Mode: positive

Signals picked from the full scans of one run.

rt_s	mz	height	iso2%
1033	497.457	3.4e1	-
1033	1074.799	3.3e1	-
1034	577.545	8.2e1	-
1034	441.322	3.6e1	-
1035	575.401	4.1e1	-
1035	478.419	4.1e1	-
1036	654.615	5.9e1	-
1036	598.841	2.9e1	-
1036	938.752	2.4e1	-
1036	725.676	1.9e1	-
1036	714.680	6.2e1	-
1036	102.084	2.7e1	-
1037	496.481	8.3e1	-
1037	563.544	7.7e1	-
1037	651.648	7.6e1	-
1037	504.459	4.9e1	-
1037	468.443	4.0e1	-
1037	561.503	7.2e1	-
1037	575.522	7.1e1	-
1037	726.662	3.2e1	-
1038	559.469	4.2e1	-
1038	530.835	4.1e1	-
1038	605.886	4.1e1	-
1038	669.672	2.8e1	-
1038	600.547	7.5e1	-
1038	406.331	5.3e1	-
1039	539.537	8.2e1	-
1039	498.508	7.5e1	-
1039	518.465	5.6e1	-
1039	687.658	4.5e1	-
1039	516.471	3.3e1	-
1040	537.920	5.1e1	-
1040	631.593	5.9e1	-
1041	678.680	8.6e1	-
1041	484.494	5.9e1	-
1041	505.440	3.4e1	-
1041	102.087	2.3e1	-
1041	649.605	6.0e1	-
1041	718.697	5.4e1	-
1041	587.524	4.7e1	-
1042	496.488	8.0e1	-
1042	734.770	5.9e1	-
1042	129.992	4.6e1	-
1042	146.982	5.7e1	-
1042	338.344	4.1e1	-
1043	577.558	7.8e1	-
1043	716.710	5.1e1	-
1043	443.334	8.4e1	-
1043	838.826	7.7e1	-
1044	482.464	5.9e1	-
1044	528.555	5.6e1	-
1044	642.610	8.4e1	-
1044	537.514	7.9e1	-
1045	355.282	4.8e1	-
1045	486.498	3.0e1	-
1045	603.562	8.5e1	-
1045	675.639	6.6e1	-
1045	673.642	6.2e1	-
1045	523.481	5.9e1	-
1045	877.849	4.8e1	-
1046	684.630	6.1e1	-
1046	686.433	5.6e1	-
1046	557.486	4.3e1	-
1046	597.598	8.6e1	-
1046	535.497	6.7e1	-
1046	549.493	5.5e1	-
1047	628.586	8.6e1	-
1047	1151.298	3.8e1	-
1047	531.376	3.6e1	-
1048	692.698	8.2e1	-
1049	677.655	6.2e1	-
1049	487.373	6.1e1	-
1049	659.627	8.2e1	-
1049	705.536	4.6e1	-
1050	906.826	7.4e1	-
1050	561.516	6.0e1	-
1051	712.652	3.6e1	-
1051	754.634	3.4e1	-
1051	529.508	3.2e1	-
1052	518.471	6.9e1	-
1052	443.327	3.9e1	-
1052	515.492	2.4e1	-
1052	558.486	6.7e1	-
1052	716.676	4.8e1	-
1053	945.825	3.4e1	-
1053	870.730	2.9e1	-
1053	700.671	7.2e1	-
1054	666.673	6.3e1	-
1054	547.490	6.0e1	-
1054	705.565	5.5e1	-
1055	653.733	3.5e1	-
1055	680.669	3.4e1	-
1055	103.960	2.9e1	-
1055	102.088	2.9e1	-
1055	685.443	6.6e1	-
1055	1154.264	3.8e1	-
1055	186.148	3.2e1	-
1056	543.469	3.6e1	-
1056	623.617	7.2e1	-
1056	1151.282	4.3e1	-
1056	530.837	3.6e1	-
1057	802.776	6.5e1	-
1058	678.693	6.8e1	-
1058	401.936	4.4e1	-
1059	510.506	7.8e1	-
1059	528.571	3.4e1	-
1059	659.614	5.0e1	-
1060	673.899	7.5e1	-
1060	668.629	5.3e1	-
1060	940.818	5.0e1	-
1060	294.940	4.3e1	-
1060	671.604	3.5e1	-
1060	591.558	7.9e1	-
1061	584.488	3.9e1	-
1061	870.793	6.3e1	-
1061	626.634	4.9e1	-
1061	698.647	4.7e1	-
1062	534.491	8.6e1	-
1062	685.430	4.8e1	-
1062	504.456	4.8e1	-
1062	607.604	8.2e1	-
1062	518.468	4.8e1	-
1062	657.606	4.6e1	-
1063	692.669	4.6e1	-
1063	509.492	4.2e1	-
1063	605.549	7.4e1	-
1063	549.511	6.2e1	-
1064	547.497	4.1e1	-
1064	771.816	4.0e1	-
1064	1217.748	3.6e1	-
1064	1194.661	2.8e1	-
1064	678.680	7.9e1	-
1064	614.559	6.7e1	-
1065	413.263	4.1e1	-
1065	1112.822	2.7e1	-
1065	877.965	2.1e1	-
1065	877.838	6.9e1	-
1065	508.489	6.7e1	-
1065	494.469	6.1e1	-
1065	525.526	5.6e1	-
1065	478.429	4.4e1	-
1065	468.457	4.2e1	-
1065	242.928	4.0e1	-
1066	591.549	6.8e1	-
1066	597.583	6.0e1	-
1067	690.692	7.3e1	-
1067	699.669	3.2e1	-
1067	665.644	6.2e1	-
1068	680.673	4.7e1	-
1071	201.009	5.7e1	-
1071	126.974	6.1e1	-
1071	109.024	4.1e1	-
1072	136.462	2.1e1	-
1073	110.523	8.2e1	-
1073	144.989	7.1e1	-
1073	301.885	4.2e1	-
1074	293.861	6.5e1	-
1074	273.886	2.0e1	-
1074	156.973	7.4e1	-
1074	109.019	3.7e1	-
1075	111.976	6.9e1	-
1075	155.986	2.8e1	-
1076	774.598	1.2e1	-
1077	165.951	1.2e1	-
1078	493.757	2.3e1	-
1078	443.791	1.7e1	-
1078	531.753	6.4e1	-
1078	635.665	3.0e1	-
1079	133.969	3.3e1	-
1079	169.977	3.7e1	-
1079	109.024	2.5e1	-
1079	140.964	2.2e1	-
1080	386.834	8.2e1	-
1080	155.991	3.7e1	-
1080	416.775	2.6e1	-
1081	544.742	1.4e1	-
1081	165.450	7.9e1	-
1081	547.728	1.8e1	-
1081	222.916	1.3e1	-
1082	305.865	5.8e1	-
1082	472.792	1.5e1	-
1083	139.967	6.4e1	-
1083	145.947	3.0e1	-
1083	109.019	2.0e1	-
1083	603.673	2.6e1	-
1083	133.969	1.9e1	-
1083	140.949	1.2e1	-
1084	139.986	3.9e1	-
1084	112.958	2.2e1	-
1084	171.994	7.4e1	-
1084	492.735	2.2e1	-
1085	287.890	8.1e1	-
1085	112.017	5.9e1	-
1085	139.963	4.8e1	-
1085	143.964	4.4e1	-
1086	111.976	5.8e1	-
1086	184.988	4.4e1	-
1086	336.858	4.3e1	-
1087	439.800	1.4e1	-
1087	342.862	1.4e1	-
